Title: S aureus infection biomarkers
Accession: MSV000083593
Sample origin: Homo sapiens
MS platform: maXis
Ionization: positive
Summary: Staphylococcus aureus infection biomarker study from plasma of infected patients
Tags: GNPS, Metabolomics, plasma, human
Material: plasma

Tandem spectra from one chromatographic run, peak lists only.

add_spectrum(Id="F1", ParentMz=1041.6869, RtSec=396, mass_to_charge=[104.108,184.075,185.078,478.332,496.343,497.346,498.350,528.349,546.359,547.363,548.366,1041.694], I=[22,44,3,6,100,25,4,5,94,26,5,20])

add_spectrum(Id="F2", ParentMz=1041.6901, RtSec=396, mass_to_charge=[104.108,184.075,185.078,478.332,496.341,497.345,498.347,518.322,528.351,544.338,546.357,547.361,548.364,1041.690], I=[25,55,3,7,100,27,5,5,5,4,91,25,5,13])

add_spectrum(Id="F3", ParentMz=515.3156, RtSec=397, mass_to_charge=[86.098,104.107,105.112,146.984,159.143,184.074,216.978,240.103,296.949,313.275,314.273,322.965,334.965,415.222,449.200,459.250,460.256,478.334], I=[4,57,3,28,3,16,6,5,3,31,3,3,3,4,3,100,5,10])

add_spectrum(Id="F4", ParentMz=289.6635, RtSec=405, mass_to_charge=[86.098,104.109,125.002,184.075,188.927,196.931,206.930,214.943,231.933,232.953,237.994,240.104,240.961,252.959,256.008,257.004,270.970,274.017], I=[10,21,25,39,26,13,15,100,11,16,32,13,9,14,91,11,14,29])

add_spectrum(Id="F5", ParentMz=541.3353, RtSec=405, mass_to_charge=[86.099,104.109,105.111,146.984,184.075,216.982,240.101,339.225,339.293,441.241,445.205,475.218,476.223,485.269,486.269,504.280,504.349,505.353], I=[4,55,3,19,15,7,4,6,24,3,3,9,3,100,8,4,16,3])

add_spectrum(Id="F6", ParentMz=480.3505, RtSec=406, mass_to_charge=[86.099,104.109,105.112,125.002,181.029,184.076,185.079,240.103,241.105,480.351], I=[7,46,2,30,22,100,4,17,3,33])

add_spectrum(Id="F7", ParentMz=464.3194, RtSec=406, mass_to_charge=[95.088,98.985,125.003,142.028,155.010,292.303,293.307,294.314,310.316,311.317,390.281,391.286,446.309,464.315], I=[3,4,2,3,4,100,25,3,29,8,9,2,3,5])

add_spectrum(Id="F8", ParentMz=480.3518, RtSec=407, mass_to_charge=[86.098,104.109,105.113,125.002,166.066,181.029,184.076,185.079,240.104,480.352], I=[9,52,2,35,3,22,100,5,19,31])

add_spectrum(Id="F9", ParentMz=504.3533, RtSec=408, mass_to_charge=[86.101,104.109,105.112,146.984,184.078,187.014,228.981,249.174,289.182,443.258,444.267,445.202,445.274,446.276,447.277,478.334,502.337,504.346], I=[3,38,5,12,9,4,3,3,3,59,14,3,100,20,7,3,3,11])

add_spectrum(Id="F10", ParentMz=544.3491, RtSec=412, mass_to_charge=[86.100,104.110,125.002,133.087,146.985,147.109,159.141,177.116,184.077,185.081,240.103,339.291,483.258,484.264,485.271,486.275,487.283,544.342], I=[7,24,7,4,9,3,2,4,100,3,3,9,9,3,35,8,3,7])

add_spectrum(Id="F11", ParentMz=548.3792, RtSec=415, mass_to_charge=[104.109,125.002,184.077,185.080,258.116,530.367,548.379], I=[13,4,100,5,2,3,10])

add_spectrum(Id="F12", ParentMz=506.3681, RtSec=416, mass_to_charge=[86.099,104.109,105.112,125.002,181.030,184.077,185.079,240.104,506.368], I=[7,60,3,23,8,100,4,8,16])

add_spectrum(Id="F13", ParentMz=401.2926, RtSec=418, mass_to_charge=[81.035,97.030,109.033,109.103,123.122,125.000,127.039,163.021,181.030,184.078,216.981,313.207,319.200,331.222,332.227,337.206,338.211,355.212], I=[5,12,7,6,8,9,6,15,8,15,8,5,23,8,7,100,27,8])

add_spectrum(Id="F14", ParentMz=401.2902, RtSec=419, mass_to_charge=[97.031,98.984,109.029,109.101,163.017,184.074,185.081,189.047,216.977,283.262,313.208,319.195,331.220,337.203,338.207,339.220,349.229,355.212], I=[8,7,13,9,19,22,7,9,12,7,8,32,27,100,53,7,8,10])

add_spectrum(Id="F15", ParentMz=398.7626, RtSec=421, mass_to_charge=[109.028,125.002,128.985,163.016,184.077,203.032,295.201,313.207,314.208,317.178,319.197,320.190,331.218,337.206,338.208,339.213,355.217,356.215], I=[9,10,4,23,13,5,4,4,4,6,25,4,18,100,26,8,10,4])

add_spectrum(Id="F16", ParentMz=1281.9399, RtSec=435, mass_to_charge=[104.108,184.075,185.078,524.375,525.378,526.381,758.575,759.579,760.582,1281.942], I=[4,100,6,47,13,2,43,20,5,16])

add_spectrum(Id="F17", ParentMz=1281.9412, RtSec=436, mass_to_charge=[104.109,184.075,185.078,506.365,524.376,525.381,758.576,759.579,760.583,1281.944], I=[6,100,6,2,41,12,36,18,4,12])

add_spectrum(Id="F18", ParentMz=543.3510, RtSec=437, mass_to_charge=[86.095,104.108,146.983,184.075,216.982,240.100,341.308,342.311,443.261,477.231,487.284,488.285,506.295,506.364,507.370], I=[3,48,18,14,7,2,27,2,2,3,100,8,3,8,3])

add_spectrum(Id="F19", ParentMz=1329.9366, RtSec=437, mass_to_charge=[104.108,184.075,185.079,524.375,525.380,526.382,546.358,547.366,780.557,806.575,807.580,808.584,1329.948], I=[9,100,5,37,13,2,5,2,3,24,11,6,8])

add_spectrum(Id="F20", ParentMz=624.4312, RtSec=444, mass_to_charge=[331.960,393.975,413.982,455.990,475.999,477.995,540.013,558.024,622.036], I=[2,4,3,3,4,6,13,5,100])

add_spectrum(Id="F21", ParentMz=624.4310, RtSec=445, mass_to_charge=[393.975,413.982,415.975,455.991,475.996,477.996,540.012,558.024,622.035], I=[4,3,3,3,3,6,14,6,100])

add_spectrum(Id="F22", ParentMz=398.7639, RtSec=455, mass_to_charge=[86.100,125.001,133.965,163.018,184.074,198.964,216.978,239.240,257.105,313.206,319.196,331.215,332.220,337.208,338.207,339.213,355.216,356.218], I=[4,8,4,18,19,4,5,4,4,7,25,10,4,100,23,7,14,5])

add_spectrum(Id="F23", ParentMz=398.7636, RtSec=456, mass_to_charge=[86.096,125.001,163.019,181.027,184.075,185.081,216.986,217.075,257.099,313.210,314.200,319.195,320.199,331.213,335.187,337.206,338.209,355.217], I=[8,10,12,6,12,4,6,3,3,5,3,12,6,8,3,100,18,12])

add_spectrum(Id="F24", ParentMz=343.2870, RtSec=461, mass_to_charge=[95.088,98.983,125.001,184.074,185.075,186.071,256.262,264.269,265.270,277.202,283.268,341.260], I=[7,5,23,100,5,8,4,60,16,4,9,5])

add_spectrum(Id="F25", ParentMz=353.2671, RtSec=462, mass_to_charge=[82.064,86.096,125.000,184.074,185.078,256.260,264.269,265.274], I=[2,5,13,100,10,3,62,14])

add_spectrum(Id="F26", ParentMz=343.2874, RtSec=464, mass_to_charge=[86.097,98.984,125.000,184.074,185.080,264.270,265.270,283.262,284.265], I=[3,4,23,100,8,64,16,6,2])

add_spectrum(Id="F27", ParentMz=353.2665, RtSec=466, mass_to_charge=[82.067,86.099,98.986,125.000,184.074,185.076,256.263,264.270,265.273,331.216], I=[2,5,2,15,100,6,2,54,8,3])

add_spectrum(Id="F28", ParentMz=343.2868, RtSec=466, mass_to_charge=[82.058,86.100,94.070,98.983,108.079,124.999,126.003,184.072,185.075,256.263,264.270,265.272,277.256,283.257,333.254], I=[4,6,4,8,4,22,6,100,9,4,49,19,4,15,6])

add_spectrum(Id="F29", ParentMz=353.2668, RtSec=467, mass_to_charge=[82.060,98.985,107.088,125.000,131.005,167.027,184.074,185.075,256.265,264.269,265.273,295.199,296.200,313.205,331.215,332.219,333.213,353.263], I=[3,3,3,19,3,3,100,3,3,62,11,3,3,3,6,9,2,12])

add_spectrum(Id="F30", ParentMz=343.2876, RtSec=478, mass_to_charge=[82.070,86.100,98.985,125.001,184.074,185.077,256.265,264.269,265.271], I=[3,5,5,23,100,10,3,50,12])

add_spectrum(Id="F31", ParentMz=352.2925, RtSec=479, mass_to_charge=[86.097,98.986,125.001,184.074,185.078,256.266,264.270,265.271], I=[3,3,18,100,5,3,60,12])

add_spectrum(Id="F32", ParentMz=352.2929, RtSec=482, mass_to_charge=[86.097,125.000,184.074,185.077,256.266,264.269,265.274], I=[5,16,100,4,2,57,11])

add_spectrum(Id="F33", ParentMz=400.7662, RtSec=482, mass_to_charge=[86.094,125.001,171.033,184.074,185.072,196.028,210.041,214.942,255.007,256.002,258.003,264.270,272.992,273.021,273.998,276.010,337.207,338.208], I=[3,12,3,100,3,3,4,4,4,8,5,10,6,4,5,3,13,3])

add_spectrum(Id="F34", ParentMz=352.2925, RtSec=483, mass_to_charge=[86.097,98.986,125.001,184.074,185.078,236.239,256.263,264.269,265.273], I=[5,3,21,100,6,3,2,66,13])

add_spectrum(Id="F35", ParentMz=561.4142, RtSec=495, mass_to_charge=[184.076,215.035,337.209,337.235,527.412,543.397,559.125,559.408,561.416], I=[13,7,10,12,9,6,11,19,100])

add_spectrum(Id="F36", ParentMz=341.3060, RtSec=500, mass_to_charge=[86.098,97.107,116.983,124.999,140.986,151.009,161.008,176.983,184.075,185.072,189.008,256.268,262.248,264.270,265.258,285.274,296.242,341.304], I=[10,3,4,11,4,4,4,4,100,6,10,4,7,24,5,4,5,7])

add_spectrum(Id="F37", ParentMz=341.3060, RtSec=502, mass_to_charge=[86.044,86.095,87.095,98.989,123.118,125.000,130.999,142.946,142.998,161.010,171.024,184.074,185.079,262.252,264.268,265.276,269.171,296.244], I=[3,5,3,5,3,19,4,3,3,3,3,100,7,10,54,10,3,3])

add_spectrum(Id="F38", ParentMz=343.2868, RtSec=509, mass_to_charge=[86.099,98.983,124.985,125.002,143.011,184.073,185.078,236.235,262.261,264.269,265.273,283.264], I=[4,3,4,19,3,100,6,4,5,58,4,3])

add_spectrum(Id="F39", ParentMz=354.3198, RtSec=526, mass_to_charge=[82.066,85.053,86.099,94.072,96.074,117.079,125.001,149.129,184.074,185.076,222.227,236.242,256.261,262.259,263.253,264.268,265.273,266.278], I=[4,3,7,3,3,5,23,3,100,8,3,5,3,6,5,67,8,8])

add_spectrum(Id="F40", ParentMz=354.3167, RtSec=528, mass_to_charge=[82.065,86.098,124.111,125.001,184.074,237.244,256.260,262.253,263.255,264.269,265.274], I=[8,4,3,16,100,5,3,4,4,34,6])

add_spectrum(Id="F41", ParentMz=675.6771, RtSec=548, mass_to_charge=[97.102,111.117,114.092,128.107,135.117,142.123,149.132,156.138,163.149,184.074,184.169,185.077,198.185,303.305,321.315,322.318,338.341,339.346], I=[5,5,5,4,8,5,6,4,4,100,4,6,5,15,21,6,67,15])

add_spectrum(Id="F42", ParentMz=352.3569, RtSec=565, mass_to_charge=[107.085,125.002,135.120,184.074,264.271,284.295], I=[5,9,5,100,30,7])

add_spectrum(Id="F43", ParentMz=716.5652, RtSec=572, mass_to_charge=[133.087,147.101,177.115,184.074,185.075,191.129,213.109,252.268,264.270,265.270,282.282,518.491,536.498,537.512,575.502,576.511,577.517,578.523], I=[5,3,3,100,5,3,2,9,36,6,3,6,3,2,11,3,14,4])

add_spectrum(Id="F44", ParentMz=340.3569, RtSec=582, mass_to_charge=[93.070,100.078,102.094,109.102,116.106,129.079,150.132,165.051,184.071,200.104,228.235,340.357], I=[6,5,5,8,5,4,3,7,5,4,4,100])

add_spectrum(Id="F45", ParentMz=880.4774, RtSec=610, mass_to_charge=[169.062,193.129,217.111,239.227,289.983,303.993,305.983,306.995,729.353], I=[5,6,7,5,5,5,100,7,5])

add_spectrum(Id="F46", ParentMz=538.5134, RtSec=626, mass_to_charge=[97.067,236.249,252.268,253.272,264.269,265.271,266.273,282.280,283.281,284.289,299.061,299.310,497.288,502.491,520.517], I=[2,2,13,3,100,16,5,53,8,4,3,3,2,2,2])

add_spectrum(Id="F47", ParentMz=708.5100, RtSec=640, mass_to_charge=[184.074,439.205,440.213,495.266,496.272,497.276,551.233,551.329,552.332,553.339,607.394,608.394,609.399,639.487,640.507,663.451,664.453,665.463], I=[9,17,6,100,31,4,3,88,31,7,72,24,4,8,4,33,20,4])

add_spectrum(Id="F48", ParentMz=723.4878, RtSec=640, mass_to_charge=[383.143,439.201,440.203,495.265,496.269,497.276,551.327,552.330,553.344,607.279,607.389,608.393,609.399,663.453,664.456,665.466,685.435,686.439], I=[2,11,5,54,17,5,33,14,3,3,29,14,5,18,11,4,100,20])

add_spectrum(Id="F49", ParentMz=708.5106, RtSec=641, mass_to_charge=[184.075,383.141,439.204,440.203,495.267,496.270,497.273,551.331,552.335,553.331,607.310,607.392,608.395,609.403,639.495,640.506,663.452,664.461], I=[3,4,18,5,100,29,3,81,29,5,5,72,26,9,6,4,39,23])

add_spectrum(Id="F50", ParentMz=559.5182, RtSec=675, mass_to_charge=[559.389,559.458,559.517], I=[7,15,100])

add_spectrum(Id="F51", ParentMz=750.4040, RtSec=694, mass_to_charge=[653.302,709.380,710.383,711.281,711.379,712.389,713.399], I=[4,100,60,7,50,23,4])

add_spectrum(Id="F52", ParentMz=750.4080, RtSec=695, mass_to_charge=[693.351,709.233,709.382,710.388,711.379,712.393,713.364,750.407], I=[7,4,100,48,64,24,4,5])

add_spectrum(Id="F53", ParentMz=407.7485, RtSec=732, mass_to_charge=[86.097,124.999,131.000,140.985,157.016,163.016,169.015,170.996,174.990,181.027,184.074,185.012,189.006,191.002,199.027,201.005,203.021,335.167], I=[15,38,14,16,16,72,18,18,35,19,100,27,57,24,15,14,19,16])

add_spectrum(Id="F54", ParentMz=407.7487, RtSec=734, mass_to_charge=[86.097,125.000,140.985,157.015,163.015,170.997,174.990,181.026,184.073,185.011,189.005,191.001,199.026,201.006,203.022,333.152,334.168,335.166], I=[26,49,15,16,74,17,39,24,100,23,52,17,15,15,21,18,21,49])

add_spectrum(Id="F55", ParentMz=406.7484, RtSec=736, mass_to_charge=[86.099,124.999,163.016,174.992,181.026,184.074,189.007,191.001,255.068,256.004,281.097,283.112,331.136,333.152,334.166,335.167,336.169,351.159], I=[15,34,77,14,18,60,37,14,21,18,10,13,18,50,15,100,19,24])

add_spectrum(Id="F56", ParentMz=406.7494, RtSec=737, mass_to_charge=[95.088,104.107,125.000,163.016,181.022,184.073,189.004,241.053,243.064,255.071,256.004,331.137,333.153,334.168,335.168,336.168,351.164,352.162], I=[14,12,25,81,13,39,12,12,11,16,18,18,73,14,100,21,23,11])

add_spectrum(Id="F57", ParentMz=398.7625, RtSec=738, mass_to_charge=[115.962,116.971,124.999,131.974,133.970,151.982,163.017,184.076,216.982,247.935,319.192,331.214,331.951,337.204,338.209,355.214,373.965,393.973], I=[26,7,10,8,26,18,16,16,6,8,16,15,6,100,14,11,9,8])
